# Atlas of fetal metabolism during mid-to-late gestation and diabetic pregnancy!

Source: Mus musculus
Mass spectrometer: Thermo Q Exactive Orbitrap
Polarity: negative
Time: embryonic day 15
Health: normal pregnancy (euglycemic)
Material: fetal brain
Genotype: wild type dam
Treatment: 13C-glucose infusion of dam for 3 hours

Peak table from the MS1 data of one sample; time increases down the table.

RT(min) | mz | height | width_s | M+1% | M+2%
6.87 | 201.070 | 1.1e5 | 19 | - | -
6.87 | 256.049 | 9.9e4 | 31 | - | -
6.87 | 118.046 | 9.9e4 | 13 | - | -
6.87 | 431.102 | 9.3e4 | 16 | - | -
6.87 | 79.955 | 7.0e4 | 28 | - | -
6.87 | 177.039 | 6.8e4 | 19 | - | -
6.87 | 210.032 | 6.7e4 | 25 | - | -
6.87 | 376.004 | 6.5e4 | 16 | - | -
6.87 | 398.097 | 6.2e4 | 16 | - | -
6.87 | 119.046 | 6.0e4 | 16 | - | -
6.87 | 405.087 | 5.0e4 | 13 | - | -
6.87 | 341.071 | 4.9e4 | 33 | - | -
6.87 | 395.062 | 4.8e4 | 13 | - | -
6.87 | 118.044 | 3.8e4 | 19 | - | -
6.87 | 375.113 | 3.7e4 | 13 | - | -
6.87 | 386.092 | 3.3e4 | 19 | - | -
6.87 | 343.050 | 3.2e4 | 13 | - | -
6.87 | 255.017 | 2.9e4 | 13 | - | -
6.87 | 382.061 | 2.8e4 | 19 | - | -
6.93 | 435.134 | 2.3e5 | 16 | - | -
6.93 | 239.076 | 2.3e5 | 22 | - | -
6.93 | 358.134 | 2.2e5 | 16 | - | -
6.93 | 443.119 | 1.3e5 | 16 | - | -
6.93 | 401.056 | 1.3e5 | 25 | - | -
6.93 | 231.098 | 1.2e5 | 31 | - | -
6.93 | 149.044 | 1.0e5 | 25 | - | -
6.93 | 309.093 | 1.0e5 | 19 | - | -
6.93 | 182.956 | 7.8e4 | 47 | - | -
6.93 | 134.893 | 6.0e4 | 35 | - | -
6.93 | 366.120 | 5.2e4 | 16 | - | -
6.93 | 302.072 | 5.0e4 | 13 | - | -
6.93 | 449.113 | 5.0e4 | 16 | - | -
6.93 | 143.033 | 4.5e4 | 19 | - | -
6.93 | 240.017 | 4.0e4 | 16 | - | -
6.93 | 429.150 | 3.9e4 | 25 | - | -
6.93 | 327.085 | 3.9e4 | 38 | - | -
6.93 | 190.533 | 3.8e4 | 19 | - | -
6.93 | 229.082 | 3.1e4 | 29 | - | -
6.98 | 320.064 | 2.1e5 | 19 | - | -
6.98 | 306.085 | 1.4e5 | 16 | - | -
6.98 | 771.060 | 9.6e4 | 9 | - | -
7.03 | 222.061 | 1.2e5 | 19 | - | -
7.03 | 314.018 | 1.2e5 | 21 | - | -
7.03 | 198.006 | 3.0e4 | 16 | - | -
7.08 | 999.106 | 1.5e5 | 15 | - | -
7.08 | 207.988 | 9.5e4 | 30 | - | -
7.08 | 168.042 | 9.5e4 | 36 | - | -
7.08 | 254.033 | 8.7e4 | 27 | - | -
7.08 | 197.974 | 5.1e4 | 21 | - | -
7.08 | 187.060 | 3.4e4 | 41 | - | -
7.13 | 249.126 | 2.6e5 | 18 | - | -
7.13 | 631.139 | 2.5e5 | 15 | - | -
7.13 | 248.978 | 2.2e5 | 21 | - | -
7.13 | 249.067 | 1.1e5 | 18 | - | -
7.13 | 226.047 | 1.0e5 | 21 | - | -
7.13 | 756.151 | 9.3e4 | 15 | - | -
7.13 | 81.951 | 8.1e4 | 24 | - | -
7.13 | 106.979 | 8.0e4 | 21 | - | -
7.13 | 304.069 | 7.6e4 | 18 | - | -
7.13 | 294.028 | 7.5e4 | 27 | - | -
7.13 | 286.977 | 6.0e4 | 30 | - | -
7.13 | 152.994 | 5.8e4 | 21 | - | -
7.18 | 125.964 | 1.4e5 | 24 | - | -
7.18 | 182.897 | 1.1e5 | 73 | - | -
7.18 | 334.044 | 1.0e5 | 36 | - | -
7.18 | 88.047 | 8.9e4 | 9 | - | -
7.18 | 299.100 | 8.8e4 | 24 | - | -
7.18 | 128.006 | 8.4e4 | 27 | - | -
7.18 | 253.012 | 8.0e4 | 15 | - | -
7.18 | 80.964 | 7.5e4 | 278 | - | -
7.18 | 272.999 | 6.9e4 | 24 | - | -
7.18 | 88.028 | 5.9e4 | 24 | - | -
7.18 | 272.043 | 5.5e4 | 15 | - | -
7.18 | 343.080 | 5.0e4 | 21 | - | -
7.23 | 315.049 | 2.4e5 | 24 | - | -
7.23 | 167.996 | 1.4e5 | 24 | - | -
7.23 | 880.146 | 1.3e5 | 24 | - | -
7.23 | 149.985 | 1.1e5 | 18 | - | -
7.23 | 423.093 | 1.0e5 | 21 | - | -
7.23 | 300.020 | 7.2e4 | 18 | - | -
7.23 | 329.123 | 6.7e4 | 40 | - | -
7.23 | 757.128 | 6.4e4 | 12 | - | -
7.23 | 596.083 | 6.1e4 | 15 | - | -
7.23 | 242.079 | 4.7e4 | 21 | - | -
7.23 | 185.026 | 4.1e4 | 221 | - | -
7.28 | 380.090 | 2.4e5 | 21 | - | -
7.28 | 88.061 | 2.4e5 | 21 | - | -
7.28 | 87.007 | 2.3e5 | 46 | - | -
7.28 | 278.997 | 2.1e5 | 33 | - | -
7.28 | 88.041 | 2.0e5 | 9 | - | -
7.28 | 112.986 | 1.6e5 | 18 | - | -
7.28 | 632.115 | 1.2e5 | 12 | - | -
7.28 | 761.187 | 1.2e5 | 15 | - | -
7.28 | 126.039 | 1.1e5 | 24 | - | -
7.28 | 248.913 | 9.7e4 | 21 | - | -
7.28 | 382.061 | 8.3e4 | 30 | - | -
7.28 | 202.071 | 7.6e4 | 24 | - | -
7.28 | 886.201 | 7.0e4 | 12 | - | -
7.28 | 299.981 | 6.0e4 | 12 | - | -
7.28 | 173.044 | 5.7e4 | 51 | - | -
7.32 | 270.076 | 2.4e5 | 21 | - | -
7.32 | 130.021 | 2.3e5 | 21 | - | -
7.32 | 130.100 | 2.0e5 | 24 | - | -
7.32 | 277.058 | 2.0e5 | 18 | - | -
7.32 | 88.017 | 1.9e5 | 18 | - | -
7.32 | 299.031 | 1.8e5 | 21 | - | -
7.32 | 375.036 | 1.7e5 | 36 | - | -
7.32 | 425.052 | 9.4e4 | 21 | - | -
7.32 | 432.126 | 7.2e4 | 15 | - | -
7.32 | 311.061 | 6.4e4 | 24 | - | -
7.32 | 562.176 | 5.7e4 | 19 | - | -
7.32 | 319.046 | 5.2e4 | 33 | - | -
7.32 | 174.076 | 5.0e4 | 22 | - | -
7.32 | 357.026 | 4.8e4 | 19 | - | -
7.32 | 73.567 | 4.7e4 | 24 | - | -
7.32 | 283.112 | 4.7e4 | 15 | - | -
7.32 | 384.049 | 4.7e4 | 68 | - | -
7.32 | 555.113 | 3.8e4 | 19 | - | -
7.38 | 145.041 | 2.2e5 | 15 | - | -
7.38 | 102.018 | 2.1e5 | 27 | - | -
7.38 | 131.057 | 2.1e5 | 18 | - | -
7.38 | 793.169 | 2.1e5 | 21 | 29 | -
7.38 | 152.043 | 1.7e5 | 27 | - | -
7.38 | 236.004 | 1.4e5 | 30 | - | -
7.38 | 253.001 | 1.3e5 | 31 | - | -
7.38 | 349.065 | 1.2e5 | 19 | - | -
7.38 | 276.130 | 1.2e5 | 15 | - | -
7.38 | 182.936 | 1.1e5 | 73 | - | -
7.38 | 96.976 | 1.1e5 | 304 | - | -
7.38 | 392.199 | 1.0e5 | 12 | - | -
7.38 | 319.077 | 9.3e4 | 22 | - | -
7.38 | 83.012 | 9.3e4 | 33 | - | -
7.38 | 304.077 | 9.2e4 | 15 | - | -
7.38 | 341.148 | 8.3e4 | 21 | - | -
7.38 | 321.104 | 7.7e4 | 27 | - | -
7.38 | 322.088 | 6.7e4 | 15 | - | -
7.38 | 556.121 | 6.6e4 | 15 | - | -
7.38 | 89.036 | 6.3e4 | 18 | - | -
7.38 | 125.016 | 5.9e4 | 16 | - | -
7.38 | 767.243 | 5.7e4 | 16 | - | -
7.38 | 321.045 | 5.2e4 | 24 | - | -
7.43 | 175.008 | 2.5e5 | 19 | - | -
7.43 | 175.040 | 2.2e5 | 15 | - | -
7.43 | 87.007 | 2.2e5 | 16 | - | -
7.43 | 337.088 | 1.6e5 | 24 | - | -
7.43 | 88.047 | 1.6e5 | 16 | - | -
7.43 | 238.019 | 1.6e5 | 30 | - | -
7.43 | 149.074 | 1.5e5 | 24 | - | -
7.43 | 130.076 | 1.3e5 | 19 | - | -
7.43 | 88.018 | 1.3e5 | 21 | - | -
7.43 | 175.011 | 1.3e5 | 25 | - | -
7.43 | 130.065 | 1.1e5 | 19 | - | -
7.43 | 366.066 | 9.7e4 | 22 | - | -
7.43 | 522.085 | 9.7e4 | 16 | - | -
7.43 | 667.116 | 9.5e4 | 22 | - | -
7.43 | 113.023 | 9.0e4 | 33 | - | -
7.43 | 228.080 | 8.7e4 | 13 | - | -
7.43 | 808.168 | 7.3e4 | 13 | - | -
7.43 | 241.011 | 6.9e4 | 31 | - | -
7.43 | 350.068 | 5.8e4 | 15 | - | -
7.43 | 125.034 | 5.7e4 | 22 | - | -
7.43 | 131.084 | 5.6e4 | 19 | - | -
7.43 | 195.020 | 5.2e4 | 28 | - | -
7.43 | 195.121 | 4.5e4 | 22 | - | -
7.43 | 95.023 | 4.4e4 | 27 | - | -
7.43 | 94.969 | 3.6e4 | 25 | - | -
7.43 | 95.003 | 3.3e4 | 19 | - | -
7.48 | 145.106 | 2.1e5 | 21 | - | -
7.48 | 145.078 | 2.0e5 | 19 | - | -
7.48 | 174.993 | 1.9e5 | 25 | - | -
7.48 | 145.055 | 1.4e5 | 19 | - | -
7.48 | 146.058 | 1.4e5 | 22 | - | -
7.48 | 121.039 | 1.3e5 | 25 | - | -
7.48 | 145.043 | 1.2e5 | 16 | - | -
7.48 | 73.568 | 1.1e5 | 22 | - | -
7.48 | 167.042 | 9.9e4 | 22 | - | -
7.48 | 365.134 | 9.4e4 | 22 | - | -
7.48 | 145.056 | 7.6e4 | 19 | - | -
7.48 | 292.058 | 7.3e4 | 22 | - | -
7.48 | 201.020 | 6.4e4 | 31 | - | -
7.48 | 111.018 | 5.7e4 | 22 | - | -
7.48 | 145.036 | 4.4e4 | 13 | - | -
7.48 | 374.052 | 3.7e4 | 16 | - | -
7.53 | 174.990 | 1.5e5 | 36 | - | -
7.53 | 378.071 | 1.4e5 | 31 | - | -
7.53 | 323.072 | 1.1e5 | 25 | - | -
7.53 | 321.129 | 8.4e4 | 22 | - | -
7.53 | 341.050 | 6.3e4 | 19 | - | -
7.53 | 305.062 | 5.3e4 | 19 | - | -
7.53 | 195.079 | 3.8e4 | 19 | - | -
7.59 | 188.103 | 1.7e5 | 19 | - | -
7.59 | 471.103 | 1.6e5 | 22 | - | -
7.59 | 401.055 | 1.3e5 | 36 | - | -
7.59 | 278.033 | 9.4e4 | 40 | - | -
7.59 | 322.020 | 6.6e4 | 22 | - | -
7.59 | 176.020 | 6.4e4 | 27 | - | -
7.59 | 413.155 | 6.1e4 | 28 | - | -
7.59 | 356.975 | 6.0e4 | 12 | - | -
7.59 | 482.107 | 4.6e4 | 15 | - | -
7.59 | 284.267 | 4.3e4 | 227 | - | -
